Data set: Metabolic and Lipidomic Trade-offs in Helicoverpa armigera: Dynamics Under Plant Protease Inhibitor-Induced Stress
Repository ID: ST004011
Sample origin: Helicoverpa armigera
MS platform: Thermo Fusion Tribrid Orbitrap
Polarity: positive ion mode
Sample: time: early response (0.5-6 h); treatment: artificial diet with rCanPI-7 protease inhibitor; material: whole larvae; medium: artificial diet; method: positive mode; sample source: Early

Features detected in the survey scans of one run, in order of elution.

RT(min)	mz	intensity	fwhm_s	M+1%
0.54	379.118	3.6e5	4	-
0.54	365.103	2.9e5	5	-
0.54	541.171	2.8e5	5	-
0.54	527.155	1.5e5	5	-
0.54	462.193	1.2e5	6	-
0.54	384.769	1.2e5	8	53
0.54	266.073	1.0e5	4	-
0.57	268.102	3.9e5	6	-
0.57	485.355	3.9e5	9	27
0.57	282.118	2.7e5	6	-
0.57	362.190	2.5e5	6	-
0.57	266.158	2.3e5	8	-
0.57	502.215	2.1e5	5	-
0.57	278.121	1.7e5	6	-
0.57	333.163	1.7e5	6	-
0.57	707.332	1.7e5	8	41
0.57	383.190	1.7e5	8	-
0.57	315.110	1.6e5	8	-
0.57	610.316	1.4e5	8	-
0.57	282.113	1.4e5	7	26
0.57	519.189	1.4e5	8	19
0.57	578.210	1.3e5	10	43
0.57	522.200	1.3e5	8	-
0.57	354.127	1.2e5	5	-
0.57	453.174	1.2e5	7	-
0.57	303.153	1.1e5	6	-
0.57	559.233	1.1e5	8	-
0.57	325.111	1.1e5	8	-
0.57	511.247	1.0e5	8	-
0.57	302.194	9.1e4	8	-
0.57	312.128	9.0e4	5	-
0.57	456.206	8.5e4	10	-
0.57	347.133	8.2e4	8	-
0.57	610.279	6.6e4	8	-
0.57	553.258	6.2e4	8	-
0.57	537.263	5.8e4	7	-
0.57	254.112	5.8e4	8	-
0.57	328.137	5.7e4	6	-
0.57	640.435	5.6e4	6	-
0.57	298.113	5.4e4	8	-
0.57	559.305	5.3e4	6	-
0.57	607.378	5.2e4	11	-
0.60	440.211	1.0e6	8	20
0.60	563.218	7.8e5	8	25
0.60	387.152	3.4e5	13	22
0.60	399.221	3.3e5	8	-
0.60	307.042	2.8e5	7	-
0.60	267.143	2.2e5	7	-
0.60	254.159	2.2e5	10	-
0.60	403.195	2.2e5	11	31
0.60	553.294	2.1e5	9	-
0.60	381.077	2.0e5	9	-
0.60	279.132	2.0e5	9	-
0.60	273.046	2.0e5	7	-
0.60	344.225	1.9e5	13	-
0.60	537.300	1.9e5	11	47
0.60	494.184	1.9e5	8	-
0.60	260.051	1.8e5	9	-
0.60	280.090	1.7e5	10	-
0.60	432.277	1.7e5	11	-
0.60	395.092	1.6e5	7	-
0.60	557.144	1.5e5	7	-
0.60	476.303	1.3e5	11	-
0.60	327.199	1.3e5	13	-
0.60	273.143	1.3e5	10	-
0.60	339.225	1.1e5	11	-
0.60	543.129	1.1e5	7	-
0.60	760.431	1.1e5	10	44
0.60	294.153	1.1e5	9	-
0.60	336.153	1.0e5	9	-
0.60	433.205	9.5e4	7	-
0.60	389.179	9.3e4	11	-
0.60	343.195	8.8e4	9	-
0.60	520.329	8.7e4	12	-
0.60	286.174	8.3e4	13	-
0.60	302.169	8.1e4	11	-
0.60	472.273	8.0e4	11	-
0.60	453.340	8.0e4	14	-
0.60	269.159	8.0e4	13	-
0.60	272.159	7.9e4	11	-
0.60	585.371	7.2e4	9	-
0.60	415.252	7.1e4	11	-
0.60	560.324	7.0e4	7	-
0.60	660.295	7.0e4	8	-
0.60	564.356	7.0e4	9	-
0.60	357.174	6.9e4	7	-
0.60	723.436	6.6e4	9	-
0.60	591.250	6.5e4	7	-
0.60	608.382	6.5e4	10	-
0.60	716.358	6.5e4	9	-
0.60	428.247	6.4e4	7	-
0.60	361.097	6.3e4	7	-
0.60	286.138	6.3e4	9	-
0.60	360.148	6.1e4	8	-
0.60	259.127	6.1e4	9	-
0.60	357.211	6.0e4	9	-
0.60	322.053	6.0e4	7	-
0.60	316.184	5.9e4	9	-
0.60	603.274	5.8e4	8	-
0.60	569.289	5.8e4	8	-
0.60	318.200	5.6e4	18	-
0.60	316.210	5.5e4	18	-
0.60	279.142	5.4e4	11	-
0.60	604.350	5.4e4	8	-
0.60	371.226	5.3e4	11	-
0.60	304.175	5.1e4	5	-
0.60	298.095	5.0e4	9	-
0.60	330.200	4.7e4	9	-
0.60	286.149	4.4e4	7	-
0.60	566.424	4.4e4	9	-
0.63	265.110	9.4e5	11	13
0.63	377.143	6.3e5	13	17
0.63	283.173	6.2e5	13	16
0.63	425.108	5.4e5	11	19
0.63	282.047	3.0e5	9	-
0.63	261.129	2.6e5	11	-
0.63	478.167	2.1e5	9	20
0.63	453.207	2.1e5	7	-
0.63	388.252	1.8e5	11	-
0.63	497.233	1.3e5	9	-
0.63	371.237	1.2e5	9	-
0.63	336.210	1.1e5	7	-
0.63	515.113	1.1e5	9	-
0.63	616.165	1.1e5	7	-
0.63	480.277	1.0e5	16	-
0.63	375.127	9.9e4	11	-
0.63	541.259	9.7e4	9	-
0.63	575.255	8.6e4	7	-
0.63	336.068	8.1e4	7	-
0.63	274.067	7.0e4	7	-
0.63	288.201	6.4e4	9	-
0.63	350.084	6.3e4	7	-
0.63	343.159	6.3e4	11	-
0.63	261.143	6.0e4	11	-
0.63	405.149	5.4e4	7	-
0.63	320.158	5.4e4	13	-
0.63	324.130	5.3e4	7	-
0.63	391.037	5.3e4	7	-
0.63	385.242	5.1e4	7	-
0.63	270.191	5.0e4	9	-
0.63	449.175	5.0e4	7	-
0.63	291.082	4.9e4	9	-
0.63	353.061	4.4e4	7	-
0.63	399.161	4.4e4	7	-
0.63	358.195	4.3e4	9	-
0.66	365.155	4.1e5	9	16
0.66	281.007	3.1e5	7	-
0.66	257.991	2.9e5	7	-
0.66	409.181	2.9e5	9	-
0.66	437.179	2.6e5	13	24
0.66	415.099	2.5e5	11	19
0.66	239.147	2.3e5	11	-
0.66	300.200	2.3e5	13	-
0.66	241.996	1.9e5	5	-
0.66	263.137	1.8e5	11	-
0.66	283.049	1.5e5	11	-
0.66	288.190	1.1e5	14	-
0.66	317.097	1.1e5	9	-
0.66	222.987	9.7e4	7	-
0.66	256.174	9.1e4	11	-
0.66	395.068	9.0e4	9	-
0.66	407.011	8.8e4	7	-
0.66	265.033	8.5e4	7	-
0.66	273.072	7.9e4	9	-
0.66	401.284	6.7e4	13	-
0.66	483.073	6.6e4	9	-
0.66	387.269	6.1e4	7	-
0.66	402.176	5.8e4	7	-
0.66	523.252	5.4e4	11	-
0.66	798.387	5.2e4	7	-
0.66	326.205	5.0e4	13	-
0.66	357.237	4.9e4	14	-
0.66	269.124	4.6e4	9	-
0.66	361.123	4.4e4	7	-
0.66	302.148	4.4e4	7	-
0.69	281.105	7.1e5	14	14
0.69	349.160	3.7e5	7	-
0.69	299.253	1.4e5	11	-
0.69	255.216	1.2e5	9	-
0.69	369.211	1.2e5	9	-
0.69	443.320	9.9e4	11	-
0.69	746.440	9.7e4	11	-
0.69	340.257	9.1e4	14	-
0.69	312.190	8.7e4	14	-
0.69	267.126	5.8e4	9	-
0.69	497.259	5.8e4	13	-
0.69	263.094	5.3e4	9	-
0.69	342.236	5.3e4	9	-
0.69	372.256	5.0e4	7	-
0.69	279.168	4.9e4	13	-
0.69	267.205	4.9e4	9	-
0.69	274.211	4.7e4	7	-
0.69	439.289	4.6e4	7	-
0.69	306.211	4.2e4	7	-
0.72	387.139	5.7e5	9	21
0.72	328.231	3.4e5	11	-
0.72	784.396	2.9e5	11	41
0.72	305.134	2.3e5	9	-
0.72	300.192	2.1e5	9	-
0.72	479.249	1.9e5	20	29
